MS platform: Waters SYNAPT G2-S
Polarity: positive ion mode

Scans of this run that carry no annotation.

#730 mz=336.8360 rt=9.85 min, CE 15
| m/z | rel. int. |
|---|---|
| 120.0808 | 43 |
| 121.0907 | 46 |
| 128.1605 | 74 |
| 174.0878 | 39 |
| 187.8238 | 39 |
| 189.8660 | 70 |
| 199.1461 | 54 |
| 200.8675 | 85 |
| 218.1559 | 100 |
| 247.8829 | 72 |
| 257.1274 | 48 |
| 292.1349 | 57 |
| 301.1188 | 30 |
| 324.1833 | 57 |

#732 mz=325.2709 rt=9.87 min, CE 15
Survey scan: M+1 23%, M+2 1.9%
| m/z | rel. int. |
|---|---|
| 112.9611 | 19 |
| 129.9276 | 23 |
| 144.1117 | 24 |
| 153.1376 | 23 |
| 175.0306 | 23 |
| 177.7850 | 35 |
| 180.9088 | 21 |
| 182.1729 | 22 |
| 198.2072 | 38 |
| 220.1059 | 32 |
| 228.8526 | 45 |
| 249.8377 | 45 |
| 249.9931 | 28 |
| 251.0177 | 22 |
| 255.9898 | 22 |
| 257.1667 | 30 |
| 277.1342 | 22 |
| 279.9648 | 21 |
| 291.8486 | 20 |
| 313.9571 | 21 |
| 319.3887 | 21 |
| 325.2712 | 100 |

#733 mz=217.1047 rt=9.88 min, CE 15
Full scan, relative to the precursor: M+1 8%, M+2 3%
| m/z | rel. int. |
|---|---|
| 108.0018 | 74 |
| 116.0645 | 63 |
| 121.0883 | 71 |
| 123.0827 | 69 |
| 129.0721 | 46 |
| 133.0514 | 46 |
| 135.0650 | 86 |
| 150.1276 | 51 |
| 160.0866 | 66 |
| 161.1102 | 49 |
| 164.0848 | 69 |
| 177.0459 | 57 |
| 179.1174 | 63 |
| 193.9762 | 40 |
| 199.0603 | 66 |
| 200.2013 | 40 |
| 203.0709 | 43 |
| 203.1026 | 100 |
| 205.0857 | 40 |
| 217.1081 | 60 |

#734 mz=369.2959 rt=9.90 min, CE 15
| m/z | rel. int. |
|---|---|
| 114.9958 | 3 |
| 120.9655 | 3 |
| 160.0170 | 3 |
| 184.8857 | 5 |
| 189.9865 | 4 |
| 190.1210 | 4 |
| 230.1526 | 4 |
| 231.1245 | 3 |
| 249.2612 | 5 |
| 262.2266 | 7 |
| 300.8095 | 4 |
| 304.8564 | 4 |
| 311.1776 | 4 |
| 324.3290 | 6 |
| 327.0812 | 4 |
| 352.3557 | 6 |
| 367.4098 | 4 |
| 369.2963 | 100 |

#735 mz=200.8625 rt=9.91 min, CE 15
| m/z | rel. int. |
|---|---|
| 105.0423 | 31 |
| 130.0623 | 38 |
| 145.0771 | 29 |
| 146.0681 | 17 |
| 146.0729 | 82 |
| 156.0779 | 42 |
| 157.0791 | 30 |
| 164.1215 | 100 |
| 171.0902 | 38 |
| 175.0872 | 30 |
| 186.0876 | 52 |

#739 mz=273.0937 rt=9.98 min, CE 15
| m/z | rel. int. |
|---|---|
| 109.0835 | 71 |
| 111.0000 | 49 |
| 145.0757 | 35 |
| 152.0592 | 42 |
| 153.1027 | 38 |
| 167.0045 | 44 |
| 175.8905 | 49 |
| 180.0819 | 58 |
| 187.0999 | 42 |
| 196.1174 | 82 |
| 198.1484 | 46 |
| 201.1070 | 69 |
| 202.1560 | 33 |
| 203.1076 | 35 |
| 214.1207 | 42 |
| 215.1644 | 64 |
| 219.0804 | 46 |
| 230.1283 | 57 |
| 230.1461 | 31 |
| 234.9632 | 26 |
| 273.0923 | 100 |

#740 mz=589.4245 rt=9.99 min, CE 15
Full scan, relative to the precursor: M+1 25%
| m/z | rel. int. |
|---|---|
| 113.8947 | 17 |
| 145.9622 | 21 |
| 148.9655 | 34 |
| 182.9478 | 20 |
| 184.8895 | 23 |
| 198.8694 | 19 |
| 216.0309 | 20 |
| 216.8428 | 15 |
| 224.9058 | 15 |
| 251.0008 | 15 |
| 294.8150 | 34 |
| 304.1552 | 17 |
| 330.6931 | 20 |
| 357.7310 | 21 |
| 363.6624 | 40 |
| 391.8744 | 19 |
| 394.7929 | 17 |
| 466.4432 | 18 |
| 508.5042 | 19 |
| 552.8975 | 27 |
| 583.8390 | 16 |
| 589.4289 | 100 |

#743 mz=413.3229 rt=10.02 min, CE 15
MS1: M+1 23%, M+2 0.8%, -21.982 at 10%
| m/z | rel. int. |
|---|---|
| 111.8607 | 9 |
| 119.0885 | 7 |
| 161.0786 | 6 |
| 165.1117 | 8 |
| 175.0763 | 7 |
| 216.8380 | 7 |
| 239.0258 | 11 |
| 242.2290 | 10 |
| 242.8475 | 9 |
| 269.9835 | 10 |
| 283.2665 | 8 |
| 299.2127 | 9 |
| 305.0285 | 13 |
| 306.2894 | 15 |
| 310.8219 | 6 |
| 333.3873 | 5 |
| 346.2354 | 7 |
| 366.7761 | 9 |
| 372.2495 | 6 |
| 373.2289 | 9 |
| 392.6977 | 5 |
| 413.3210 | 100 |

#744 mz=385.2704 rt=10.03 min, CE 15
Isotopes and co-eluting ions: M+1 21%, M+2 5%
| m/z | rel. int. |
|---|---|
| 114.8948 | 37 |
| 139.1090 | 40 |
| 161.0178 | 32 |
| 182.8981 | 31 |
| 184.8852 | 81 |
| 220.0865 | 83 |
| 248.1618 | 73 |
| 301.9067 | 100 |
| 313.0195 | 37 |
| 337.9651 | 31 |
| 344.0911 | 29 |
| 344.1711 | 33 |
| 346.1957 | 35 |

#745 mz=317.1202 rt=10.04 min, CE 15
| m/z | rel. int. |
|---|---|
| 110.0832 | 27 |
| 184.8882 | 17 |
| 185.0276 | 16 |
| 185.0725 | 12 |
| 190.1242 | 15 |
| 207.0747 | 13 |
| 274.2179 | 13 |
| 280.0925 | 19 |
| 317.1159 | 45 |
| 317.1240 | 100 |

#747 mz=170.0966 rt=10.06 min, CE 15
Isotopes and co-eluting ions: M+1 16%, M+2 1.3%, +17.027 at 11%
| m/z | rel. int. |
|---|---|
| 102.8897 | 58 |
| 103.9991 | 35 |
| 107.0118 | 35 |
| 107.0708 | 42 |
| 117.0589 | 32 |
| 117.9364 | 46 |
| 123.0831 | 35 |
| 123.8602 | 31 |
| 123.9672 | 26 |
| 127.1228 | 67 |
| 127.9090 | 25 |
| 129.0628 | 28 |
| 132.0825 | 38 |
| 135.9062 | 41 |
| 137.8991 | 68 |
| 140.8245 | 33 |
| 142.8165 | 28 |
| 145.0923 | 24 |
| 153.0672 | 28 |
| 157.0878 | 35 |
| 157.0924 | 25 |
| 170.0942 | 100 |

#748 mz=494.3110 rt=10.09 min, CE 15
| m/z | rel. int. |
|---|---|
| 115.0741 | 33 |
| 122.9258 | 47 |
| 200.8652 | 56 |
| 201.0433 | 73 |
| 209.0208 | 38 |
| 222.9944 | 42 |
| 241.9422 | 36 |
| 259.1499 | 60 |
| 271.0557 | 82 |
| 311.0871 | 31 |
| 328.0869 | 40 |
| 350.2373 | 36 |
| 413.4160 | 64 |
| 413.8215 | 31 |
| 433.3959 | 87 |
| 456.1699 | 56 |
| 475.2957 | 64 |
| 494.3146 | 100 |

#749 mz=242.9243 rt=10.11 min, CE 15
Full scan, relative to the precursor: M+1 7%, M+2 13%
| m/z | rel. int. |
|---|---|
| 107.0602 | 53 |
| 117.0688 | 83 |
| 124.0889 | 40 |
| 139.0230 | 68 |
| 142.0683 | 100 |
| 150.1006 | 51 |
| 157.0912 | 49 |
| 158.0822 | 40 |
| 160.1120 | 35 |
| 176.0947 | 30 |
| 183.0924 | 45 |
| 186.1294 | 49 |
| 194.0949 | 70 |
| 199.0972 | 40 |
| 199.1083 | 42 |
| 200.0948 | 34 |
| 227.0937 | 42 |
| 228.1228 | 66 |

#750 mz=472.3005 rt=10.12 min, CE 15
| m/z | rel. int. |
|---|---|
| 175.1538 | 62 |
| 200.8604 | 77 |
| 200.9520 | 62 |
| 201.0463 | 49 |
| 211.1346 | 74 |
| 221.1189 | 49 |
| 249.9518 | 69 |
| 268.8581 | 62 |
| 314.9719 | 49 |
| 327.1218 | 72 |
| 332.2122 | 38 |
| 359.1273 | 100 |
| 406.2203 | 38 |
| 427.3117 | 67 |
| 431.2918 | 62 |

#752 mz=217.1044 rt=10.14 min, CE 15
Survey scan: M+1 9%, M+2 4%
| m/z | rel. int. |
|---|---|
| 105.0430 | 27 |
| 115.0559 | 41 |
| 131.0718 | 28 |
| 134.0804 | 36 |
| 135.0655 | 30 |
| 143.0718 | 35 |
| 144.9696 | 44 |
| 151.1329 | 33 |
| 159.9796 | 31 |
| 162.1066 | 27 |
| 173.0686 | 32 |
| 173.1082 | 27 |
| 174.1001 | 54 |
| 176.0485 | 28 |
| 177.1083 | 38 |
| 178.8056 | 38 |
| 191.1620 | 32 |
| 191.9890 | 42 |
| 205.0841 | 36 |
| 211.1792 | 38 |
| 217.1020 | 100 |
| 217.1079 | 34 |

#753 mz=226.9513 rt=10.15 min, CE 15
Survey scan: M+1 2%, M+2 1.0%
| m/z | rel. int. |
|---|---|
| 100.9570 | 31 |
| 110.0977 | 55 |
| 134.0984 | 100 |
| 140.0919 | 55 |
| 147.0758 | 35 |
| 147.8864 | 37 |
| 151.9797 | 41 |
| 160.0748 | 31 |
| 160.0898 | 53 |
| 162.8407 | 47 |
| 167.0750 | 61 |
| 180.0787 | 86 |
| 180.0847 | 84 |
| 184.0984 | 51 |
| 185.0457 | 31 |
| 187.0848 | 35 |
| 195.1080 | 43 |
| 198.0888 | 27 |
| 211.1224 | 65 |
| 212.1359 | 47 |
| 213.1111 | 37 |
| 216.8179 | 47 |

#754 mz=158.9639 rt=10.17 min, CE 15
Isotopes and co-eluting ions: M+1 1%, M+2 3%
| m/z | rel. int. |
|---|---|
| 123.0757 | 82 |
| 143.0715 | 71 |
| 143.0773 | 100 |
| 144.0802 | 64 |
| 148.1065 | 68 |

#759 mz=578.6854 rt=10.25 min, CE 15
| m/z | rel. int. |
|---|---|
| 158.9627 | 41 |
| 203.0551 | 31 |
| 224.0871 | 31 |
| 240.0131 | 28 |
| 257.0377 | 31 |
| 258.8201 | 39 |
| 260.9053 | 43 |
| 283.2621 | 26 |
| 311.0756 | 26 |
| 346.8789 | 41 |
| 357.7208 | 43 |
| 360.7692 | 37 |
| 393.9641 | 100 |
| 399.8394 | 39 |
| 433.2886 | 52 |
| 435.1768 | 39 |
| 443.7212 | 43 |
| 444.0007 | 28 |
| 445.1138 | 35 |
| 573.3218 | 28 |
| 576.9668 | 28 |

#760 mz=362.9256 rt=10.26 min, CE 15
| m/z | rel. int. |
|---|---|
| 123.1168 | 46 |
| 132.9810 | 56 |
| 165.0680 | 56 |
| 170.9437 | 100 |
| 220.0967 | 44 |
| 252.9687 | 47 |
| 300.2322 | 41 |
| 306.1569 | 44 |
| 318.2415 | 47 |
| 323.1188 | 44 |

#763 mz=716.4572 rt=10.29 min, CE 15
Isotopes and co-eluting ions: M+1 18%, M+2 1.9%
| m/z | rel. int. |
|---|---|
| 122.9265 | 3 |
| 235.9148 | 3 |
| 257.0644 | 4 |
| 299.0110 | 4 |
| 318.7564 | 4 |
| 321.0670 | 4 |
| 343.2435 | 3 |
| 382.1249 | 3 |
| 384.8402 | 4 |
| 472.7880 | 4 |
| 518.3132 | 5 |
| 519.1700 | 4 |
| 576.1074 | 4 |
| 605.6586 | 3 |
| 637.7698 | 3 |
| 649.1563 | 3 |
| 650.4266 | 3 |
| 658.2301 | 3 |
| 673.9374 | 4 |
| 680.4115 | 4 |
| 682.7059 | 4 |
| 716.4592 | 100 |

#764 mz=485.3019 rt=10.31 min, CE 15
| m/z | rel. int. |
|---|---|
| 134.9826 | 47 |
| 154.9702 | 47 |
| 158.9617 | 73 |
| 214.8375 | 70 |
| 216.8354 | 71 |
| 216.8404 | 68 |
| 221.1242 | 50 |
| 281.1106 | 87 |
| 283.2619 | 53 |
| 284.8158 | 63 |
| 295.0329 | 53 |
| 324.8093 | 63 |
| 332.4102 | 47 |
| 344.2092 | 67 |
| 376.7393 | 87 |
| 383.1398 | 80 |
| 440.2478 | 100 |
| 443.3325 | 53 |
| 445.3365 | 47 |
| 454.6550 | 47 |

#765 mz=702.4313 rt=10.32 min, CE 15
| m/z | rel. int. |
|---|---|
| 158.9681 | 20 |
| 200.8591 | 11 |
| 227.1235 | 14 |
| 234.8083 | 12 |
| 269.9427 | 15 |
| 291.2376 | 12 |
| 300.8217 | 12 |
| 301.8141 | 11 |
| 316.8008 | 15 |
| 324.1709 | 11 |
| 363.8958 | 11 |
| 465.7405 | 13 |
| 487.0449 | 14 |
| 497.3654 | 14 |
| 589.9879 | 12 |
| 594.0222 | 15 |
| 654.4458 | 21 |
| 658.9265 | 14 |
| 666.4880 | 18 |
| 668.3171 | 23 |
| 672.4303 | 37 |
| 702.4337 | 100 |

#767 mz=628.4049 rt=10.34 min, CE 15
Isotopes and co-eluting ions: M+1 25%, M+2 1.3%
| m/z | rel. int. |
|---|---|
| 106.9487 | 1 |
| 122.9209 | 1 |
| 124.9624 | 1 |
| 150.8717 | 1 |
| 172.8589 | 1 |
| 242.9290 | 1 |
| 343.7520 | 1 |
| 364.0914 | 1 |
| 364.3047 | 1 |
| 384.3645 | 2 |
| 406.3717 | 1 |
| 459.5158 | 1 |
| 476.7141 | 1 |
| 491.2188 | 1 |
| 492.4810 | 1 |
| 493.9787 | 1 |
| 498.1310 | 1 |
| 514.8798 | 1 |
| 524.4513 | 1 |
| 534.7591 | 1 |
| 547.7517 | 1 |
| 628.4042 | 100 |

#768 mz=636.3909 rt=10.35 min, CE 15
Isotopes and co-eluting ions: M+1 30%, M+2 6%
| m/z | rel. int. |
|---|---|
| 148.9824 | 5 |
| 157.0622 | 5 |
| 158.9651 | 7 |
| 210.9313 | 5 |
| 244.1344 | 6 |
| 249.1380 | 6 |
| 339.3555 | 7 |
| 343.0149 | 4 |
| 376.2026 | 5 |
| 410.0115 | 12 |
| 432.0954 | 7 |
| 435.1770 | 5 |
| 494.6982 | 5 |
| 557.6412 | 5 |
| 560.2938 | 5 |
| 560.3666 | 6 |
| 606.3860 | 23 |
| 613.0229 | 5 |
| 614.7308 | 10 |
| 622.5953 | 6 |
| 636.3831 | 61 |
| 636.3979 | 100 |

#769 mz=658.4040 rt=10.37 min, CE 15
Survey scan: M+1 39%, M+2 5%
| m/z | rel. int. |
|---|---|
| 122.9230 | 41 |
| 164.1086 | 32 |
| 202.9318 | 38 |
| 229.9351 | 47 |
| 302.9238 | 40 |
| 313.0373 | 37 |
| 339.2206 | 100 |
| 344.1776 | 35 |
| 394.4778 | 52 |
| 424.0381 | 50 |
| 467.4116 | 33 |
| 485.6643 | 38 |
| 512.8301 | 63 |
| 513.0450 | 42 |
| 547.0309 | 68 |
| 579.7075 | 55 |
| 592.3380 | 37 |
| 606.3950 | 32 |
| 615.8916 | 80 |
| 628.9031 | 43 |
| 638.0282 | 38 |
| 642.3297 | 32 |

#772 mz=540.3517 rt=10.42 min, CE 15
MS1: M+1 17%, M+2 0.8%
| m/z | rel. int. |
|---|---|
| 119.9738 | 3 |
| 178.1178 | 2 |
| 210.0771 | 3 |
| 274.1375 | 2 |
| 305.8723 | 3 |
| 364.9464 | 3 |
| 373.1298 | 2 |
| 384.9323 | 2 |
| 395.2940 | 2 |
| 421.2090 | 2 |
| 429.3616 | 3 |
| 446.9091 | 5 |
| 458.3069 | 2 |
| 478.9301 | 3 |
| 489.9888 | 2 |
| 498.0671 | 2 |
| 513.5260 | 3 |
| 519.2710 | 3 |
| 530.9648 | 3 |
| 534.2181 | 3 |
| 536.9673 | 3 |
| 540.3505 | 100 |

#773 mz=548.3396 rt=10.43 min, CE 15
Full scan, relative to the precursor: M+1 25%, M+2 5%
| m/z | rel. int. |
|---|---|
| 123.9280 | 20 |
| 124.9203 | 20 |
| 211.0193 | 24 |
| 274.3203 | 21 |
| 294.3659 | 23 |
| 310.2120 | 28 |
| 334.1668 | 20 |
| 339.2086 | 28 |
| 339.8895 | 22 |
| 345.1388 | 20 |
| 362.3899 | 36 |
| 390.7310 | 20 |
| 410.5046 | 29 |
| 439.3994 | 24 |
| 469.2121 | 42 |
| 472.5504 | 37 |
| 502.8684 | 36 |
| 504.4367 | 22 |
| 510.8367 | 33 |
| 518.3372 | 100 |
| 543.6195 | 29 |
| 548.3425 | 50 |

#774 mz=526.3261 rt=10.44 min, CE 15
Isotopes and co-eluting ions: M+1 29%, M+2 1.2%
| m/z | rel. int. |
|---|---|
| 112.8960 | 31 |
| 142.8786 | 29 |
| 169.9465 | 39 |
| 184.8894 | 88 |
| 227.1991 | 71 |
| 238.0482 | 53 |
| 243.1203 | 33 |
| 265.8128 | 29 |
| 288.9993 | 47 |
| 297.0450 | 29 |
| 311.7850 | 27 |
| 326.3084 | 37 |
| 349.1821 | 45 |
| 384.0986 | 39 |
| 404.8075 | 37 |
| 414.2607 | 73 |
| 432.8554 | 100 |
| 445.3881 | 39 |
| 454.0389 | 57 |
| 475.2847 | 33 |

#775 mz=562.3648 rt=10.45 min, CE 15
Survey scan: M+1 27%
| m/z | rel. int. |
|---|---|
| 106.9513 | 48 |
| 123.9402 | 34 |
| 158.9636 | 100 |
| 185.9803 | 39 |
| 216.8370 | 44 |
| 217.8364 | 30 |
| 224.9940 | 25 |
| 232.8098 | 41 |
| 242.9220 | 31 |
| 256.2694 | 31 |
| 292.0227 | 25 |
| 299.1065 | 31 |
| 306.0418 | 69 |
| 383.7861 | 61 |
| 419.4665 | 23 |
| 425.1336 | 67 |
| 437.0852 | 31 |
| 519.6335 | 34 |
| 520.7166 | 39 |
| 520.8859 | 33 |
| 544.8285 | 56 |
| 562.3654 | 57 |

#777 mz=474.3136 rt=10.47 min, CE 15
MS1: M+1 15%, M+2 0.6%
| m/z | rel. int. |
|---|---|
| 112.9487 | 22 |
| 195.0218 | 18 |
| 212.9285 | 21 |
| 229.1501 | 21 |
| 244.8580 | 17 |
| 246.7212 | 20 |
| 262.1418 | 20 |
| 268.9128 | 24 |
| 275.2936 | 26 |
| 284.1600 | 18 |
| 294.7431 | 19 |
| 309.9997 | 23 |
| 319.3205 | 26 |
| 324.2699 | 23 |
| 352.0799 | 26 |
| 396.1987 | 28 |
| 403.8435 | 19 |
| 419.0418 | 18 |
| 431.1006 | 42 |
| 453.3234 | 19 |
| 462.1248 | 22 |
| 474.3154 | 100 |

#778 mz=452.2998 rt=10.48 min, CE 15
| m/z | rel. int. |
|---|---|
| 105.0313 | 22 |
| 154.2003 | 10 |
| 229.8720 | 13 |
| 230.8770 | 16 |
| 236.8796 | 26 |
| 248.9921 | 13 |
| 268.2899 | 12 |
| 278.1172 | 10 |
| 298.0223 | 21 |
| 307.1429 | 12 |
| 329.3857 | 20 |
| 370.2601 | 11 |
| 376.8728 | 10 |
| 387.4225 | 10 |
| 390.3711 | 10 |
| 401.4114 | 16 |
| 413.2782 | 25 |
| 420.8665 | 14 |
| 421.2999 | 17 |
| 442.5017 | 11 |
| 452.2939 | 32 |
| 452.3029 | 100 |

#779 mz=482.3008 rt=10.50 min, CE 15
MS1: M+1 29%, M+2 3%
| m/z | rel. int. |
|---|---|
| 107.0480 | 76 |
| 145.1068 | 38 |
| 147.1156 | 71 |
| 158.9671 | 100 |
| 192.9104 | 51 |
| 280.9961 | 44 |
| 284.8175 | 33 |
| 289.9914 | 38 |
| 291.3349 | 33 |
| 324.1086 | 33 |
| 325.9416 | 44 |
| 348.4212 | 36 |
| 367.8093 | 44 |
| 417.1939 | 71 |
| 421.0835 | 40 |
| 441.2935 | 56 |
| 441.3074 | 38 |
| 442.3053 | 44 |
| 460.0833 | 44 |
| 463.2757 | 33 |
| 464.2201 | 31 |

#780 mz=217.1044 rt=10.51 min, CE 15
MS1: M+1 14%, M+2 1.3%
| m/z | rel. int. |
|---|---|
| 107.0760 | 60 |
| 108.0827 | 57 |
| 115.0532 | 34 |
| 119.0493 | 36 |
| 120.0826 | 100 |
| 145.0895 | 51 |
| 160.0787 | 49 |
| 160.0910 | 85 |
| 166.1385 | 72 |
| 171.0904 | 45 |
| 173.1098 | 32 |
| 175.0285 | 36 |
| 175.0346 | 88 |
| 176.1151 | 45 |
| 177.0982 | 34 |
| 200.1194 | 51 |
| 201.1350 | 28 |
| 201.1411 | 57 |

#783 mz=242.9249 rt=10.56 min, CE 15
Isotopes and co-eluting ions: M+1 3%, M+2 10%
| m/z | rel. int. |
|---|---|
| 134.0770 | 42 |
| 143.0485 | 65 |
| 143.0854 | 54 |
| 144.0487 | 63 |
| 157.1041 | 44 |
| 172.0856 | 35 |
| 173.1145 | 37 |
| 174.1276 | 40 |
| 182.1583 | 44 |
| 183.1033 | 28 |
| 184.8870 | 30 |
| 185.0818 | 56 |
| 185.1080 | 30 |
| 188.1097 | 46 |
| 197.1139 | 33 |
| 203.1639 | 33 |
| 210.8360 | 100 |
| 226.0787 | 51 |
| 227.1167 | 28 |

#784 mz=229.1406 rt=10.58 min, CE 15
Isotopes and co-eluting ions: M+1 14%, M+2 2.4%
| m/z | rel. int. |
|---|---|
| 104.9551 | 36 |
| 109.0765 | 100 |
| 134.0965 | 51 |
| 136.0626 | 32 |
| 146.0694 | 27 |
| 150.1018 | 42 |
| 152.1463 | 42 |
| 159.0904 | 47 |
| 170.0941 | 60 |
| 174.1271 | 31 |
| 175.1339 | 47 |
| 176.0920 | 93 |
| 182.0823 | 35 |
| 188.1306 | 33 |
| 196.1102 | 67 |
| 215.1290 | 52 |

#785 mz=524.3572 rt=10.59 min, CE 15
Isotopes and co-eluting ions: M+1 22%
| m/z | rel. int. |
|---|---|
| 134.0224 | 24 |
| 170.9089 | 7 |
| 185.8861 | 14 |
| 203.0144 | 10 |
| 234.1095 | 14 |
| 254.9172 | 10 |
| 284.8477 | 7 |
| 339.2849 | 11 |
| 369.7973 | 10 |
| 391.1393 | 9 |
| 524.3590 | 100 |

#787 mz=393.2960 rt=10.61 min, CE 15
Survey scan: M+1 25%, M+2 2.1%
| m/z | rel. int. |
|---|---|
| 122.1445 | 5 |
| 143.8516 | 8 |
| 148.1406 | 4 |
| 158.0385 | 4 |
| 163.1941 | 5 |
| 189.1125 | 5 |
| 216.9554 | 5 |
| 225.2695 | 5 |
| 229.0784 | 7 |
| 244.2918 | 6 |
| 266.8913 | 5 |
| 276.9962 | 5 |
| 289.8431 | 5 |
| 325.6924 | 9 |
| 342.8366 | 4 |
| 343.0512 | 6 |
| 352.7652 | 4 |
| 355.0204 | 6 |
| 369.3304 | 5 |
| 372.8199 | 5 |
| 377.1417 | 7 |
| 393.2956 | 100 |

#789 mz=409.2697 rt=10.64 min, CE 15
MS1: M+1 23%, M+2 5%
| m/z | rel. int. |
|---|---|
| 122.9245 | 100 |
| 156.0814 | 44 |
| 192.9674 | 42 |
| 208.2346 | 53 |
| 216.8426 | 94 |
| 238.8957 | 61 |
| 301.1378 | 81 |
| 368.4496 | 61 |

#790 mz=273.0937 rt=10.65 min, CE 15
| m/z | rel. int. |
|---|---|
| 108.0808 | 63 |
| 115.9391 | 100 |
| 145.0868 | 35 |
| 160.1115 | 76 |
| 163.0986 | 58 |
| 185.2271 | 35 |
| 221.0774 | 57 |
| 228.0956 | 59 |
| 229.1584 | 74 |
| 243.1859 | 48 |
| 252.3091 | 33 |
| 273.0924 | 89 |

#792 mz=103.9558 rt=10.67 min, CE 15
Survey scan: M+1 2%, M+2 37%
| m/z | rel. int. |
|---|---|
| 100.6848 | 60 |
| 101.5177 | 100 |

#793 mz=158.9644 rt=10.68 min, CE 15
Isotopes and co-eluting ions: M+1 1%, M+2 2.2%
| m/z | rel. int. |
|---|---|
| 103.1235 | 42 |
| 115.0567 | 81 |
| 121.8639 | 100 |
| 145.0746 | 47 |
| 145.0893 | 58 |
| 157.0714 | 61 |
| 157.0871 | 72 |

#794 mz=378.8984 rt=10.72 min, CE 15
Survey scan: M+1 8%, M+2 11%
| m/z | rel. int. |
|---|---|
| 144.0763 | 44 |
| 197.0930 | 100 |
| 247.0938 | 44 |
| 253.1678 | 53 |
| 283.1219 | 88 |

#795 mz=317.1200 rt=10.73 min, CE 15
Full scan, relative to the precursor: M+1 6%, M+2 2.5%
| m/z | rel. int. |
|---|---|
| 135.0901 | 10 |
| 135.0968 | 10 |
| 184.8875 | 44 |
| 188.1417 | 10 |
| 191.1124 | 26 |
| 192.0435 | 12 |
| 199.1732 | 17 |
| 203.0860 | 39 |
| 205.1688 | 17 |
| 211.0117 | 13 |
| 230.1007 | 13 |
| 247.0290 | 10 |
| 252.1143 | 10 |
| 260.1430 | 21 |
| 271.1132 | 17 |
| 286.0015 | 18 |
| 293.7334 | 25 |
| 317.1197 | 100 |

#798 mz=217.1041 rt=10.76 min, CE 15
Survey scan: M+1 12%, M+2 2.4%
| m/z | rel. int. |
|---|---|
| 116.0599 | 29 |
| 117.0574 | 33 |
| 119.0696 | 83 |
| 123.0902 | 31 |
| 127.1256 | 98 |
| 137.1063 | 31 |
| 146.0972 | 40 |
| 148.0891 | 31 |
| 151.0305 | 31 |
| 160.1131 | 35 |
| 161.1069 | 50 |
| 162.1005 | 31 |
| 163.1238 | 56 |
| 170.0696 | 88 |
| 172.1160 | 67 |
| 175.1131 | 48 |
| 177.0564 | 48 |
| 177.1403 | 42 |
| 199.0974 | 35 |
| 205.0881 | 56 |
| 211.0163 | 56 |
| 217.1058 | 100 |

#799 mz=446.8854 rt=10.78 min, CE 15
| m/z | rel. int. |
|---|---|
| 106.9497 | 84 |
| 108.9507 | 61 |
| 158.9637 | 100 |
| 174.9410 | 58 |
| 176.9935 | 61 |
| 184.8891 | 39 |
| 218.0747 | 66 |
| 276.8181 | 53 |
| 279.7662 | 71 |
| 282.2804 | 50 |
| 338.1627 | 39 |
| 342.0110 | 39 |
| 364.2887 | 50 |
| 401.2563 | 58 |
| 413.4703 | 74 |
| 422.8551 | 42 |
| 445.2767 | 39 |
| 445.3289 | 89 |

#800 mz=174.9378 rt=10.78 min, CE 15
| m/z | rel. int. |
|---|---|
| 106.0483 | 31 |
| 107.0613 | 45 |
| 109.8952 | 29 |
| 121.0731 | 55 |
| 122.0837 | 52 |
| 128.0502 | 67 |
| 130.0628 | 69 |
| 131.0611 | 43 |
| 131.0667 | 41 |
| 133.0736 | 64 |
| 135.0151 | 100 |
| 135.0930 | 39 |
| 135.1052 | 59 |
| 136.0835 | 36 |
| 137.1085 | 28 |
| 155.0620 | 32 |
| 155.0662 | 39 |
| 158.0926 | 47 |
| 160.0869 | 40 |
| 160.0927 | 69 |
| 161.0701 | 28 |
| 161.0931 | 55 |

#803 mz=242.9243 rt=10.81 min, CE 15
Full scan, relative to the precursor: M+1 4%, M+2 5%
| m/z | rel. int. |
|---|---|
| 109.0719 | 59 |
| 123.0898 | 95 |
| 123.1605 | 41 |
| 150.0566 | 59 |
| 161.0729 | 77 |
| 170.0799 | 59 |
| 170.2119 | 72 |
| 173.0815 | 46 |
| 173.0945 | 41 |
| 173.1112 | 49 |
| 175.1224 | 41 |
| 199.0990 | 36 |
| 200.1054 | 100 |
| 201.1339 | 82 |
| 218.1270 | 72 |
| 225.1184 | 92 |

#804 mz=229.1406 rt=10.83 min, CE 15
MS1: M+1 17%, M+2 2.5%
| m/z | rel. int. |
|---|---|
| 104.0495 | 65 |
| 105.0336 | 31 |
| 133.0644 | 37 |
| 140.0037 | 44 |
| 149.1211 | 56 |
| 155.0608 | 29 |
| 156.0665 | 31 |
| 157.0666 | 35 |
| 172.0705 | 38 |
| 174.1279 | 88 |
| 174.2263 | 38 |
| 175.1264 | 33 |
| 185.0362 | 52 |
| 188.0783 | 42 |
| 189.1140 | 56 |
| 196.1093 | 37 |
| 201.0450 | 42 |
| 214.1109 | 46 |
| 215.1542 | 29 |
| 229.1380 | 100 |

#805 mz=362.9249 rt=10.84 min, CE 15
| m/z | rel. int. |
|---|---|
| 105.0671 | 75 |
| 119.0861 | 60 |
| 148.1126 | 48 |
| 158.0687 | 61 |
| 162.0509 | 79 |
| 173.0684 | 64 |
| 187.1382 | 100 |
| 210.9366 | 58 |
| 225.1418 | 48 |
| 227.0246 | 88 |
| 251.1280 | 94 |
| 272.1218 | 48 |
| 322.2545 | 76 |
| 335.2471 | 76 |

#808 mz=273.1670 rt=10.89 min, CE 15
| m/z | rel. int. |
|---|---|
| 132.0817 | 33 |
| 132.1043 | 47 |
| 137.0510 | 32 |
| 148.1078 | 26 |
| 160.0882 | 26 |
| 162.0906 | 39 |
| 175.1197 | 75 |
| 195.8971 | 61 |
| 198.1273 | 42 |
| 200.1057 | 60 |
| 201.0792 | 29 |
| 204.1772 | 100 |
| 213.1036 | 26 |
| 227.1202 | 37 |
| 228.1358 | 35 |
| 230.0958 | 46 |
| 257.1345 | 25 |
| 257.1800 | 46 |
| 257.2102 | 51 |
| 262.9773 | 33 |
| 273.1653 | 91 |

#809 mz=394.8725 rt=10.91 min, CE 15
| m/z | rel. int. |
|---|---|
| 132.9875 | 100 |
| 155.9648 | 44 |
| 273.1432 | 50 |
| 293.1487 | 44 |
| 293.3384 | 89 |
| 299.0917 | 42 |
| 347.1644 | 58 |
| 354.0305 | 67 |

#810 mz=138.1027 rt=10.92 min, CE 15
| m/z | rel. int. |
|---|---|
| 123.0927 | 100 |

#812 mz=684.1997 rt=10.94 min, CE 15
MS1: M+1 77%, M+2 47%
| m/z | rel. int. |
|---|---|
| 122.9187 | 10 |
| 122.9260 | 9 |
| 147.0658 | 14 |
| 207.0318 | 27 |
| 221.0825 | 21 |
| 267.0004 | 12 |
| 267.9984 | 14 |
| 281.0492 | 20 |
| 324.9861 | 7 |
| 341.0153 | 100 |
| 342.0124 | 7 |
| 343.0157 | 11 |
| 355.0701 | 27 |
| 391.1973 | 14 |
| 400.9866 | 16 |
| 429.0871 | 44 |
| 430.0866 | 9 |
| 431.0883 | 16 |
| 536.2510 | 8 |
| 555.4891 | 9 |
| 586.3556 | 7 |
| 634.6715 | 10 |

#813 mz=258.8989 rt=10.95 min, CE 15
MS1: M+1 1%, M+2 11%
| m/z | rel. int. |
|---|---|
| 102.8824 | 38 |
| 118.0877 | 36 |
| 121.0759 | 49 |
| 135.1083 | 41 |
| 144.9790 | 64 |
| 145.0737 | 69 |
| 149.1158 | 72 |
| 156.0853 | 56 |
| 157.1037 | 45 |
| 175.9461 | 62 |
| 176.1436 | 51 |
| 193.1674 | 36 |
| 201.0909 | 54 |
| 202.1529 | 56 |
| 216.1212 | 100 |
| 218.1174 | 38 |
| 246.1382 | 54 |

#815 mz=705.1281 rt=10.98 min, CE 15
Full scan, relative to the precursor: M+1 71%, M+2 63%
| m/z | rel. int. |
|---|---|
| 262.9308 | 4 |
| 264.1874 | 4 |
| 300.9314 | 5 |
| 307.1191 | 5 |
| 333.1956 | 4 |
| 345.1595 | 6 |
| 358.2968 | 5 |
| 367.1570 | 3 |
| 380.1939 | 4 |
| 469.2693 | 3 |
| 486.8942 | 3 |
| 488.2669 | 4 |
| 526.4960 | 7 |
| 552.3569 | 7 |
| 563.3881 | 6 |
| 571.3225 | 4 |
| 581.0309 | 5 |
| 595.1555 | 6 |
| 637.2507 | 7 |
| 694.7563 | 5 |
| 696.7034 | 4 |
| 705.1287 | 100 |

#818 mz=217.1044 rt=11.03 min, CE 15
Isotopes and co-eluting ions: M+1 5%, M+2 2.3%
| m/z | rel. int. |
|---|---|
| 107.0602 | 15 |
| 108.0791 | 23 |
| 132.0820 | 34 |
| 142.0769 | 16 |
| 145.0996 | 34 |
| 148.0894 | 17 |
| 148.0979 | 22 |
| 158.0945 | 16 |
| 173.0916 | 100 |
| 177.1413 | 43 |
| 188.1421 | 16 |
| 199.0889 | 42 |
| 200.1009 | 24 |
| 204.0780 | 16 |
| 204.0838 | 31 |
| 217.1056 | 29 |

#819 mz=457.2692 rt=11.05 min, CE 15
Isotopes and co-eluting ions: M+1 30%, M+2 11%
| m/z | rel. int. |
|---|---|
| 184.8877 | 50 |
| 202.1281 | 39 |
| 208.9496 | 53 |
| 226.1453 | 71 |
| 255.0501 | 55 |
| 280.8835 | 92 |
| 283.2657 | 100 |
| 284.2652 | 42 |
| 322.9579 | 42 |
| 339.2486 | 84 |
| 370.2287 | 79 |
| 432.7996 | 71 |
| 439.3052 | 45 |
| 457.2657 | 63 |

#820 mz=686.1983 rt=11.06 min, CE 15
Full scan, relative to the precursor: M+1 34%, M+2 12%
| m/z | rel. int. |
|---|---|
| 123.9093 | 30 |
| 126.9284 | 26 |
| 147.0668 | 53 |
| 148.0688 | 34 |
| 149.0651 | 51 |
| 208.0335 | 43 |
| 223.0811 | 57 |
| 280.8389 | 39 |
| 324.9902 | 66 |
| 341.0163 | 100 |
| 342.0134 | 73 |
| 342.0235 | 63 |
| 343.0122 | 84 |
| 344.0173 | 29 |
| 356.0744 | 35 |
| 400.9792 | 30 |
| 402.9832 | 35 |
| 423.9842 | 39 |
| 429.0834 | 37 |
| 431.0927 | 29 |
| 470.0499 | 28 |
| 529.0604 | 49 |

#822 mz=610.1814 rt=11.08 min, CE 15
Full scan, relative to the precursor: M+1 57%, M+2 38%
| m/z | rel. int. |
|---|---|
| 147.0651 | 15 |
| 149.0459 | 5 |
| 207.0331 | 8 |
| 221.0836 | 46 |
| 222.0831 | 12 |
| 223.0810 | 7 |
| 223.0866 | 6 |
| 265.0186 | 10 |
| 266.9976 | 57 |
| 267.9967 | 22 |
| 268.9958 | 8 |
| 281.0504 | 42 |
| 282.0512 | 9 |
| 283.0484 | 10 |
| 326.9634 | 13 |
| 355.0680 | 100 |
| 356.0697 | 36 |
| 357.0641 | 21 |
| 357.0754 | 9 |
| 400.9822 | 26 |
| 415.0317 | 12 |
| 610.1742 | 13 |

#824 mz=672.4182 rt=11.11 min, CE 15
| m/z | rel. int. |
|---|---|
| 106.9507 | 15 |
| 112.8978 | 51 |
| 114.8912 | 12 |
| 132.9863 | 12 |
| 184.9803 | 13 |
| 190.9090 | 19 |
| 191.0483 | 16 |
| 250.0694 | 25 |
| 250.9999 | 12 |
| 271.9872 | 12 |
| 342.3666 | 18 |
| 401.4601 | 12 |
| 417.2116 | 28 |
| 476.9903 | 22 |
| 492.3290 | 25 |
| 532.4377 | 16 |
| 604.9058 | 20 |
| 613.9142 | 15 |
| 614.3924 | 36 |
| 632.8719 | 24 |
| 647.2422 | 22 |
| 672.4106 | 100 |

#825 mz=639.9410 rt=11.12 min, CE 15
| m/z | rel. int. |
|---|---|
| 199.9908 | 20 |
| 232.2041 | 21 |
| 232.8090 | 26 |
| 233.0547 | 20 |
| 246.0556 | 29 |
| 254.1641 | 30 |
| 255.2417 | 27 |
| 257.8260 | 21 |
| 278.7216 | 32 |
| 283.2632 | 100 |
| 284.2671 | 29 |
| 353.1717 | 21 |
| 400.1768 | 47 |
| 513.8371 | 36 |
| 540.2620 | 26 |
| 544.4656 | 20 |
| 598.3930 | 68 |
| 598.8685 | 34 |
| 598.8951 | 21 |
| 606.3700 | 49 |
| 616.6208 | 23 |
| 622.3719 | 21 |

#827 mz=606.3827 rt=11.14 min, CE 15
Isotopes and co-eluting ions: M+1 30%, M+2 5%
| m/z | rel. int. |
|---|---|
| 188.9706 | 22 |
| 214.9047 | 25 |
| 221.0831 | 65 |
| 238.1430 | 22 |
| 266.9950 | 49 |
| 267.0017 | 36 |
| 281.0516 | 27 |
| 320.3936 | 28 |
| 325.2767 | 26 |
| 355.0735 | 100 |
| 400.9850 | 49 |
| 463.7990 | 25 |
| 467.0999 | 34 |
| 486.2848 | 24 |
| 489.0547 | 26 |
| 495.3678 | 24 |
| 497.0609 | 23 |
| 499.5472 | 31 |
| 523.8195 | 37 |
| 528.4724 | 24 |
| 573.3406 | 32 |
| 606.3891 | 72 |

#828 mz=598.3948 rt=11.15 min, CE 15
| m/z | rel. int. |
|---|---|
| 106.9527 | 8 |
| 112.8939 | 5 |
| 122.9253 | 27 |
| 134.9993 | 6 |
| 154.9130 | 6 |
| 157.8909 | 9 |
| 230.0366 | 7 |
| 231.0233 | 10 |
| 242.2549 | 6 |
| 300.7668 | 6 |
| 353.0196 | 7 |
| 447.2288 | 7 |
| 453.1487 | 8 |
| 458.6592 | 6 |
| 477.3086 | 5 |
| 486.6840 | 7 |
| 505.7471 | 6 |
| 523.5372 | 6 |
| 532.3525 | 13 |
| 536.3664 | 7 |
| 582.7250 | 9 |
| 598.3986 | 100 |
